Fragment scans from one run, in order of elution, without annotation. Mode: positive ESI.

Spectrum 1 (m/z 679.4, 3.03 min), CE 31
m/z 235.2 : 37 / 263.0 : 43 / 264.1 : 6 / 334.3 : 9 / 430.5 : 6 / 449.2 : 7 / 488.5 : 7 / 543.1 : 13 / 558.0 : 10 / 564.0 : 100 / 578.2 : 14 / 600.8 : 48 / 601.8 : 7 / 605.0 : 9 / 606.6 : 14 / 609.2 : 24 / 613.4 : 32 / 614.2 : 26 / 634.2 : 5 / 638.5 : 8 / 644.9 : 15 / 655.6 : 26 / 663.0 : 7 / 667.4 : 7 / 668.3 : 17 / 669.4 : 13 / 670.2 : 11 / 671.0 : 6

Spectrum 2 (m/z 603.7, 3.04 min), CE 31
m/z 201.1 : 4 / 419.9 : 3 / 446.9 : 3 / 478.1 : 5 / 483.9 : 3 / 488.4 : 5 / 502.7 : 3 / 526.8 : 3 / 531.3 : 8 / 532.6 : 9 / 542.3 : 4 / 550.4 : 3 / 553.4 : 3 / 554.8 : 3 / 558.7 : 4 / 559.4 : 100 / 561.2 : 3 / 563.6 : 11 / 576.7 : 4 / 577.3 : 15 / 578.3 : 5 / 583.7 : 10 / 588.0 : 14 / 588.8 : 6 / 589.9 : 16 / 590.5 : 21 / 592.7 : 13 / 596.0 : 13

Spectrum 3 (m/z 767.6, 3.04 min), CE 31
m/z 512.0 : 16 / 521.0 : 64 / 556.5 : 20 / 561.6 : 24 / 570.4 : 59 / 605.8 : 20 / 606.6 : 13 / 644.5 : 50 / 645.2 : 30 / 656.7 : 14 / 663.5 : 30 / 664.4 : 13 / 669.7 : 28 / 674.3 : 47 / 681.6 : 33 / 687.4 : 36 / 699.0 : 31 / 728.1 : 24 / 736.1 : 27 / 736.8 : 44 / 740.0 : 17 / 745.5 : 14 / 752.0 : 41 / 752.9 : 18 / 754.9 : 28 / 755.6 : 100 / 756.3 : 90 / 757.0 : 42

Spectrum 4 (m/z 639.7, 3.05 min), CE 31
m/z 439.2 : 10 / 483.8 : 29 / 511.7 : 46 / 521.0 : 69 / 539.7 : 10 / 548.3 : 12 / 552.6 : 17 / 556.2 : 16 / 556.9 : 16 / 559.5 : 33 / 561.2 : 22 / 562.0 : 27 / 567.1 : 44 / 569.3 : 9 / 570.5 : 100 / 571.4 : 28 / 586.2 : 9 / 591.3 : 12 / 592.1 : 25 / 595.5 : 72 / 597.0 : 13 / 597.9 : 12 / 606.0 : 39 / 611.4 : 14 / 614.8 : 34 / 623.2 : 25 / 627.5 : 20 / 628.3 : 10

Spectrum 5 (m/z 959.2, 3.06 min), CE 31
m/z 605.4 : 23 / 644.7 : 32 / 664.1 : 49 / 682.0 : 27 / 763.5 : 27 / 787.7 : 18 / 793.4 : 26 / 813.7 : 18 / 824.8 : 17 / 830.4 : 22 / 836.4 : 39 / 853.3 : 25 / 875.0 : 20 / 877.9 : 50 / 887.1 : 35 / 888.9 : 38 / 892.7 : 34 / 898.2 : 44 / 899.0 : 20 / 915.4 : 24 / 920.0 : 100 / 920.8 : 67 / 924.6 : 32 / 931.7 : 35 / 942.3 : 43 / 943.2 : 28 / 944.3 : 24 / 945.6 : 43

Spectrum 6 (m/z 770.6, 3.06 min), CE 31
m/z 452.5 : 4 / 513.3 : 3 / 600.1 : 5 / 608.4 : 19 / 609.4 : 6 / 649.7 : 10 / 664.5 : 7 / 683.9 : 8 / 686.8 : 4 / 687.5 : 5 / 692.9 : 9 / 693.6 : 68 / 695.0 : 3 / 699.2 : 13 / 707.5 : 4 / 715.8 : 3 / 716.8 : 28 / 717.5 : 22 / 719.5 : 3 / 720.6 : 18 / 724.3 : 22 / 725.5 : 4 / 726.3 : 100 / 727.0 : 37 / 728.4 : 4 / 746.1 : 7 / 748.5 : 5 / 759.2 : 4

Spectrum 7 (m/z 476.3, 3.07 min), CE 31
m/z 459.2 : 100

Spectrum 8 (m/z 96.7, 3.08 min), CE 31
m/z 55.0 : 32 / 68.1 : 30 / 69.0 : 100 / 79.1 : 89

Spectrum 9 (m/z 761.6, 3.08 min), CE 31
m/z 315.1 : 11 / 377.3 : 12 / 450.2 : 9 / 460.1 : 15 / 478.2 : 18 / 479.3 : 8 / 542.2 : 9 / 559.2 : 41 / 560.2 : 18 / 568.6 : 92 / 577.3 : 38 / 578.4 : 11 / 605.7 : 34 / 611.3 : 22 / 630.2 : 24 / 631.3 : 16 / 648.3 : 11 / 660.5 : 15 / 674.5 : 10 / 679.6 : 62 / 706.8 : 30 / 711.1 : 100 / 711.7 : 63 / 713.0 : 11 / 717.2 : 74 / 718.0 : 55 / 748.0 : 38 / 748.8 : 17

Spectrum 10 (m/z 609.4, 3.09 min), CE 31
m/z 201.0 : 7 / 478.2 : 12 / 495.6 : 5 / 510.0 : 8 / 529.4 : 4 / 532.5 : 8 / 538.5 : 20 / 559.3 : 14 / 560.3 : 6 / 561.6 : 7 / 562.6 : 5 / 565.5 : 9 / 566.3 : 13 / 568.8 : 100 / 570.3 : 5 / 571.1 : 6 / 577.2 : 19 / 578.3 : 6 / 583.1 : 6 / 584.1 : 4 / 586.2 : 4 / 590.3 : 6 / 591.3 : 6 / 593.5 : 4 / 595.2 : 28 / 597.1 : 8 / 599.4 : 54 / 600.3 : 5

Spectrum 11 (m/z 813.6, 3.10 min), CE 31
m/z 389.8 : 3 / 495.2 : 3 / 537.6 : 9 / 600.2 : 7 / 649.6 : 6 / 650.5 : 3 / 684.0 : 6 / 689.6 : 3 / 693.4 : 53 / 694.5 : 4 / 699.1 : 7 / 717.2 : 39 / 718.2 : 4 / 720.3 : 10 / 721.3 : 4 / 726.3 : 100 / 727.2 : 29 / 742.0 : 4 / 766.4 : 22 / 767.4 : 4 / 778.4 : 24 / 779.5 : 9 / 782.0 : 3 / 785.9 : 5 / 788.4 : 4 / 791.0 : 41 / 792.0 : 22 / 794.2 : 3

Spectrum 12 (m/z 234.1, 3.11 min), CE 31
m/z 217.1 : 100

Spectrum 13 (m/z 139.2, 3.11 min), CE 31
m/z 83.0 : 11 / 93.2 : 5 / 95.2 : 7 / 97.2 : 3 / 107.1 : 13 / 110.2 : 9 / 111.2 : 44 / 112.1 : 5 / 120.0 : 4 / 121.2 : 100 / 125.1 : 3 / 139.1 : 73

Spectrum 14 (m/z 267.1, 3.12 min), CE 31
m/z 207.1 : 4 / 208.1 : 25 / 225.1 : 100 / 226.1 : 5 / 249.1 : 26 / 250.1 : 19

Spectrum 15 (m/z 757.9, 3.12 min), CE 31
m/z 377.2 : 7 / 460.1 : 7 / 461.3 : 5 / 478.2 : 12 / 488.5 : 5 / 559.2 : 18 / 560.3 : 9 / 563.7 : 19 / 564.3 : 34 / 577.2 : 18 / 600.8 : 12 / 606.5 : 8 / 630.2 : 10 / 631.2 : 7 / 648.3 : 9 / 674.7 : 28 / 699.3 : 5 / 703.3 : 12 / 704.0 : 8 / 706.2 : 5 / 707.0 : 8 / 707.8 : 100 / 712.8 : 35 / 713.6 : 7 / 742.1 : 5 / 744.5 : 19 / 745.5 : 9 / 746.5 : 5

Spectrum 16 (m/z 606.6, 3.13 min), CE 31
m/z 201.1 : 7 / 423.3 : 7 / 430.3 : 5 / 446.7 : 5 / 455.4 : 9 / 478.1 : 14 / 492.2 : 13 / 506.5 : 7 / 534.9 : 28 / 559.1 : 21 / 560.2 : 9 / 562.7 : 22 / 563.9 : 100 / 564.7 : 22 / 567.2 : 8 / 570.4 : 8 / 576.7 : 8 / 577.3 : 27 / 578.3 : 10 / 582.5 : 9 / 587.1 : 11 / 588.3 : 6 / 589.1 : 5 / 590.2 : 5 / 591.7 : 27 / 594.5 : 18 / 595.2 : 23 / 595.9 : 29

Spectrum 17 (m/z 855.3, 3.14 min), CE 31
m/z 569.4 : 10 / 590.2 : 10 / 607.3 : 24 / 608.3 : 18 / 625.2 : 10 / 644.8 : 100 / 663.8 : 20 / 681.6 : 32 / 689.2 : 19 / 690.3 : 10 / 706.4 : 31 / 707.4 : 20 / 720.5 : 10 / 724.2 : 14 / 736.3 : 11 / 755.4 : 46 / 760.4 : 9 / 768.2 : 10 / 777.4 : 12 / 787.8 : 16 / 789.0 : 19 / 793.2 : 96 / 794.0 : 41 / 795.1 : 13 / 830.8 : 24 / 836.2 : 34 / 836.9 : 31 / 842.1 : 17

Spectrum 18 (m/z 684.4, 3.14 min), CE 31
m/z 483.8 : 16 / 511.6 : 7 / 553.0 : 9 / 566.8 : 4 / 567.4 : 5 / 593.2 : 3 / 595.6 : 14 / 606.1 : 7 / 607.2 : 8 / 608.3 : 4 / 623.2 : 6 / 625.2 : 10 / 627.6 : 4 / 629.8 : 5 / 631.0 : 6 / 634.5 : 5 / 644.6 : 100 / 645.2 : 76 / 646.3 : 4 / 648.0 : 4 / 651.8 : 5 / 656.5 : 19 / 663.9 : 5 / 665.4 : 4 / 669.6 : 19 / 670.4 : 16 / 673.8 : 17 / 674.4 : 20

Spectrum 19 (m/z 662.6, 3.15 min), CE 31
m/z 217.1 : 3 / 519.5 : 2 / 590.3 : 13 / 590.9 : 5 / 623.4 : 100 / 624.6 : 2 / 650.3 : 18 / 650.9 : 5

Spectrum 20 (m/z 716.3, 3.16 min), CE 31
m/z 512.1 : 17 / 521.1 : 52 / 547.5 : 12 / 556.3 : 12 / 559.3 : 31 / 561.5 : 27 / 562.6 : 10 / 570.3 : 51 / 571.0 : 37 / 592.7 : 13 / 596.4 : 16 / 597.5 : 16 / 601.6 : 10 / 605.7 : 31 / 606.4 : 19 / 610.1 : 41 / 630.7 : 14 / 634.9 : 22 / 651.1 : 29 / 663.5 : 31 / 664.3 : 19 / 670.1 : 100 / 670.9 : 14 / 675.7 : 12 / 700.0 : 13 / 702.0 : 33 / 702.8 : 20 / 704.1 : 13

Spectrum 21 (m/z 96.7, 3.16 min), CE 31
m/z 55.2 : 38 / 57.1 : 4 / 67.0 : 9 / 68.1 : 8 / 69.1 : 100 / 79.1 : 41 / 97.0 : 7

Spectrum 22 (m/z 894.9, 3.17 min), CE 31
m/z 520.8 : 6 / 556.4 : 7 / 561.8 : 5 / 596.0 : 4 / 664.1 : 6 / 716.1 : 5 / 725.1 : 6 / 727.8 : 6 / 745.2 : 12 / 751.1 : 9 / 763.4 : 5 / 789.3 : 8 / 807.4 : 8 / 813.0 : 5 / 813.7 : 10 / 815.8 : 9 / 829.2 : 19 / 838.2 : 100 / 839.2 : 23 / 845.5 : 5 / 846.4 : 5 / 860.7 : 8 / 869.7 : 4 / 877.4 : 7 / 878.4 : 10 / 879.1 : 6 / 881.6 : 12 / 884.9 : 5

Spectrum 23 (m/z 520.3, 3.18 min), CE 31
m/z 503.2 : 100

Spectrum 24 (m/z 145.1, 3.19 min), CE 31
m/z 85.1 : 100 / 86.1 : 6 / 99.1 : 2 / 103.1 : 4 / 126.5 : 3 / 127.1 : 45

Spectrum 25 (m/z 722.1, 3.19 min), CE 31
m/z 520.9 : 56 / 548.0 : 11 / 556.5 : 21 / 561.6 : 37 / 562.4 : 17 / 568.7 : 22 / 570.4 : 93 / 571.4 : 11 / 596.7 : 14 / 597.4 : 17 / 605.6 : 31 / 606.5 : 26 / 611.2 : 19 / 612.0 : 12 / 613.0 : 24 / 617.1 : 33 / 641.9 : 28 / 642.6 : 12 / 660.4 : 33 / 663.6 : 41 / 664.5 : 9 / 670.6 : 11 / 678.9 : 12 / 679.5 : 100 / 687.9 : 18 / 705.9 : 21 / 711.1 : 26 / 711.8 : 48

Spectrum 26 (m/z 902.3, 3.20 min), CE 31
m/z 521.2 : 10 / 563.2 : 7 / 570.2 : 6 / 606.1 : 10 / 663.7 : 6 / 717.1 : 12 / 754.2 : 8 / 760.5 : 7 / 763.3 : 12 / 798.9 : 9 / 817.0 : 7 / 822.4 : 18 / 830.4 : 8 / 843.1 : 13 / 843.9 : 8 / 852.0 : 56 / 852.7 : 100 / 853.8 : 13 / 855.5 : 11 / 856.5 : 7 / 863.2 : 8 / 864.0 : 6 / 873.3 : 6 / 877.6 : 17 / 878.6 : 13 / 886.8 : 7 / 887.6 : 7 / 888.6 : 10

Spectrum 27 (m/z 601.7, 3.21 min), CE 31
m/z 373.3 : 3 / 426.9 : 8 / 430.2 : 3 / 430.8 : 4 / 439.4 : 4 / 458.6 : 3 / 495.7 : 4 / 510.0 : 6 / 511.7 : 3 / 512.3 : 4 / 521.0 : 18 / 538.4 : 10 / 542.9 : 9 / 547.9 : 5 / 556.4 : 3 / 561.7 : 13 / 562.5 : 8 / 565.4 : 14 / 566.3 : 8 / 568.7 : 100 / 570.5 : 33 / 571.4 : 5 / 576.3 : 4 / 577.0 : 12 / 582.3 : 4 / 586.2 : 7 / 589.3 : 4 / 590.5 : 4

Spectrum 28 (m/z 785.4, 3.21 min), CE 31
m/z 383.2 : 3 / 435.0 : 2 / 470.3 : 4 / 482.3 : 4 / 534.3 : 3 / 541.3 : 4 / 551.2 : 13 / 569.3 : 86 / 570.2 : 5 / 599.3 : 68 / 600.4 : 3 / 640.4 : 6 / 650.3 : 15 / 668.3 : 100 / 669.4 : 6 / 749.3 : 2 / 767.4 : 16 / 768.5 : 3

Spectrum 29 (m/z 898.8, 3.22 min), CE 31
m/z 521.0 : 9 / 601.3 : 10 / 663.3 : 9 / 674.7 : 9 / 712.6 : 10 / 732.2 : 9 / 750.0 : 16 / 755.7 : 11 / 763.4 : 10 / 788.2 : 9 / 794.1 : 11 / 812.1 : 12 / 817.7 : 22 / 818.7 : 10 / 836.2 : 22 / 837.2 : 9 / 845.0 : 100 / 845.7 : 100 / 846.6 : 25 / 850.8 : 15 / 859.5 : 13 / 860.3 : 9 / 864.4 : 16 / 877.5 : 14 / 878.3 : 18 / 879.1 : 10 / 885.1 : 12 / 887.1 : 9

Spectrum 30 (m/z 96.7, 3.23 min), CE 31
m/z 55.2 : 43 / 56.0 : 4 / 67.3 : 3 / 68.2 : 19 / 69.1 : 100 / 79.2 : 54

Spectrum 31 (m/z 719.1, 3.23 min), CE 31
m/z 506.9 : 17 / 512.2 : 24 / 520.8 : 66 / 521.5 : 22 / 556.2 : 13 / 556.9 : 21 / 561.6 : 35 / 562.4 : 18 / 563.9 : 33 / 570.4 : 89 / 571.0 : 51 / 597.1 : 33 / 600.8 : 13 / 605.9 : 26 / 606.5 : 44 / 609.2 : 29 / 613.7 : 26 / 634.1 : 12 / 638.4 : 35 / 655.5 : 42 / 656.2 : 24 / 663.5 : 37 / 674.7 : 100 / 675.5 : 32 / 679.2 : 18 / 700.9 : 10 / 706.9 : 58 / 708.0 : 25

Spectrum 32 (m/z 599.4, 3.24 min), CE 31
m/z 382.4 : 5 / 423.3 : 13 / 430.5 : 4 / 439.4 : 8 / 455.3 : 4 / 488.5 : 3 / 492.1 : 6 / 506.7 : 6 / 507.5 : 4 / 511.9 : 5 / 521.0 : 19 / 534.9 : 7 / 540.2 : 5 / 542.8 : 12 / 556.3 : 3 / 558.0 : 5 / 561.7 : 11 / 562.8 : 30 / 563.5 : 8 / 564.1 : 100 / 567.1 : 9 / 570.3 : 23 / 570.9 : 17 / 576.7 : 15 / 577.5 : 6 / 582.5 : 6 / 586.1 : 9 / 589.1 : 4

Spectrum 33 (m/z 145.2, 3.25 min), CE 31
m/z 85.1 : 100 / 86.1 : 7 / 89.0 : 3 / 99.1 : 3 / 103.1 : 5 / 127.0 : 51

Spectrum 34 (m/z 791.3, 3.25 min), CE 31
m/z 553.4 : 20 / 559.4 : 100 / 590.3 : 16 / 596.0 : 28 / 596.7 : 22 / 607.3 : 45 / 608.2 : 22 / 625.2 : 29 / 651.0 : 20 / 670.5 : 29 / 679.3 : 22 / 689.2 : 19 / 690.2 : 17 / 705.9 : 21 / 706.5 : 17 / 707.1 : 32 / 707.8 : 43 / 708.4 : 59 / 724.1 : 43 / 725.2 : 33 / 728.9 : 36 / 745.3 : 32 / 751.1 : 90 / 761.3 : 15 / 762.2 : 20 / 769.8 : 17 / 777.6 : 55 / 778.3 : 25

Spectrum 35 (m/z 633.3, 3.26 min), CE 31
m/z 362.9 : 11 / 398.1 : 7 / 430.3 : 12 / 447.2 : 13 / 488.6 : 15 / 526.8 : 5 / 531.3 : 25 / 558.8 : 13 / 559.4 : 93 / 563.5 : 9 / 579.8 : 10 / 583.5 : 8 / 588.2 : 30 / 589.3 : 7 / 592.5 : 23 / 596.2 : 50 / 597.0 : 13 / 600.9 : 7 / 601.9 : 95 / 602.7 : 27 / 605.9 : 100 / 607.1 : 48 / 608.2 : 22 / 609.5 : 8 / 610.2 : 62 / 611.2 : 6 / 615.3 : 6 / 622.2 : 29

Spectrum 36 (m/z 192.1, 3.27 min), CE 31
m/z 120.1 : 2 / 122.3 : 5 / 123.1 : 51 / 124.1 : 3 / 132.1 : 5 / 133.1 : 9 / 137.0 : 50 / 138.1 : 5 / 145.2 : 4 / 146.1 : 9 / 147.1 : 9 / 149.1 : 4 / 150.1 : 100 / 151.1 : 14 / 160.1 : 5 / 161.2 : 2 / 162.1 : 3 / 163.1 : 9 / 164.2 : 6 / 165.1 : 7 / 173.0 : 8 / 174.1 : 9 / 175.1 : 7 / 178.0 : 3 / 192.2 : 49

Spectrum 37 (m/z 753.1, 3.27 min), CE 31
m/z 295.1 : 2 / 571.5 : 3 / 580.6 : 4 / 599.8 : 2 / 604.2 : 4 / 609.3 : 2 / 613.0 : 29 / 613.9 : 4 / 622.0 : 52 / 622.9 : 7 / 630.8 : 8 / 631.4 : 6 / 664.5 : 10 / 665.5 : 2 / 669.5 : 35 / 673.5 : 6 / 678.5 : 100 / 687.5 : 17 / 721.1 : 3 / 722.2 : 3 / 726.2 : 3 / 730.9 : 2 / 731.7 : 6 / 732.3 : 3 / 734.7 : 13 / 735.4 : 7 / 739.3 : 3 / 743.9 : 39

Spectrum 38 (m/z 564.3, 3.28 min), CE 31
m/z 547.2 : 100

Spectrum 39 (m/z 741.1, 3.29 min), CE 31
m/z 435.2 : 17 / 515.3 : 28 / 516.3 : 8 / 548.2 : 23 / 549.3 : 9 / 610.8 : 11 / 614.7 : 7 / 619.0 : 31 / 624.0 : 40 / 624.9 : 8 / 632.8 : 36 / 633.4 : 34 / 651.7 : 17 / 659.6 : 16 / 660.7 : 29 / 664.6 : 16 / 668.6 : 97 / 669.5 : 18 / 673.6 : 100 / 674.5 : 16 / 677.3 : 56 / 678.4 : 18 / 682.3 : 81 / 683.0 : 51 / 687.3 : 24 / 717.8 : 9 / 723.2 : 18 / 732.1 : 18

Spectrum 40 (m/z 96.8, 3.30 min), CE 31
m/z 55.2 : 73 / 67.6 : 77 / 69.1 : 100 / 77.6 : 8 / 79.0 : 82

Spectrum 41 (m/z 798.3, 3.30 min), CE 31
m/z 568.5 : 100 / 569.3 : 73 / 605.6 : 78 / 606.7 : 48 / 607.5 : 29 / 608.2 : 38 / 625.4 : 35 / 660.4 : 24 / 679.5 : 70 / 689.3 : 32 / 706.3 : 54 / 707.3 : 61 / 717.4 : 85 / 718.2 : 28 / 724.3 : 48 / 725.4 : 31 / 731.5 : 27 / 735.7 : 61 / 736.6 : 35 / 759.5 : 24 / 760.6 : 76 / 761.3 : 26 / 762.1 : 27 / 763.8 : 39 / 777.0 : 33 / 778.4 : 28 / 780.6 : 25 / 785.0 : 27

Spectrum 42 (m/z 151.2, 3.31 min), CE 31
m/z 123.1 : 100 / 124.1 : 20

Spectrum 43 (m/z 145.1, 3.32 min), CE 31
m/z 85.1 : 100 / 86.1 : 7 / 99.0 : 3 / 103.2 : 5 / 127.0 : 49

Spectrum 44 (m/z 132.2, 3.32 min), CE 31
m/z 86.1 : 100

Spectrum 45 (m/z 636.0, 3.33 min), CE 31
m/z 362.8 : 9 / 398.2 : 9 / 492.1 : 10 / 506.3 : 7 / 520.1 : 6 / 526.3 : 7 / 530.4 : 6 / 534.9 : 18 / 562.9 : 11 / 564.1 : 100 / 567.1 : 15 / 577.1 : 5 / 582.6 : 10 / 586.9 : 6 / 591.7 : 34 / 595.5 : 12 / 596.1 : 19 / 596.9 : 7 / 600.9 : 40 / 601.7 : 6 / 604.9 : 11 / 606.2 : 58 / 607.0 : 61 / 608.2 : 21 / 609.4 : 66 / 613.0 : 5 / 613.7 : 60 / 625.2 : 35

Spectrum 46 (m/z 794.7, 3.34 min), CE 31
m/z 563.4 : 26 / 564.1 : 100 / 600.8 : 27 / 606.5 : 34 / 607.3 : 40 / 608.2 : 27 / 625.3 : 26 / 674.7 : 46 / 686.6 : 16 / 706.4 : 33 / 707.3 : 48 / 712.7 : 43 / 724.1 : 27 / 724.7 : 15 / 725.4 : 14 / 728.1 : 24 / 732.4 : 49 / 733.3 : 20 / 749.6 : 18 / 750.3 : 26 / 753.9 : 13 / 755.8 : 44 / 760.2 : 14 / 762.1 : 13 / 777.2 : 23 / 778.3 : 20 / 781.2 : 16 / 782.2 : 13

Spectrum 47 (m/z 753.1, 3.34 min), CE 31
m/z 295.1 : 4 / 580.2 : 4 / 600.5 : 4 / 608.9 : 7 / 613.0 : 41 / 613.9 : 4 / 616.6 : 4 / 622.0 : 100 / 623.0 : 7 / 631.0 : 31 / 664.5 : 10 / 665.7 : 8 / 669.7 : 6 / 673.4 : 9 / 678.3 : 62 / 678.9 : 40 / 687.3 : 16 / 688.0 : 13 / 696.5 : 3 / 713.6 : 3 / 721.5 : 5 / 722.4 : 5 / 723.1 : 4 / 734.7 : 8 / 735.5 : 5 / 736.8 : 3 / 739.0 : 3 / 744.1 : 6

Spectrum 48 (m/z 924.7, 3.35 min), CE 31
m/z 383.3 : 3 / 470.2 : 3 / 569.3 : 6 / 599.3 : 19 / 600.4 : 4 / 608.3 : 2 / 686.3 : 43 / 687.3 : 9 / 758.1 : 3 / 767.1 : 18 / 771.3 : 3 / 785.5 : 6 / 802.6 : 10 / 807.4 : 14 / 808.1 : 16 / 816.6 : 100 / 831.3 : 4 / 843.4 : 3 / 852.0 : 9 / 852.9 : 2 / 857.2 : 23 / 858.0 : 6 / 859.0 : 2 / 865.9 : 63 / 866.5 : 52 / 900.5 : 11 / 901.5 : 2 / 907.0 : 4

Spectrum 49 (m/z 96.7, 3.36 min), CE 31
m/z 54.5 : 6 / 55.3 : 51 / 67.1 : 12 / 68.2 : 25 / 69.2 : 100 / 79.2 : 67

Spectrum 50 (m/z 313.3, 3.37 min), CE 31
m/z 149.1 : 3 / 205.0 : 6 / 296.1 : 65 / 304.6 : 100

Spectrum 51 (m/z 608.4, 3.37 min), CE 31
m/z 397.4 : 3 / 503.2 : 2 / 591.2 : 100

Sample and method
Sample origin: Rattus norvegicus
MS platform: Thermo Q Exactive Orbitrap
Material: brain tissue
Method: positive mode, reversed phase C18-PFP
Run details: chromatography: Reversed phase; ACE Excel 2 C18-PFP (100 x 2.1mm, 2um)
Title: Cocaine administration and withdrawal
Accession: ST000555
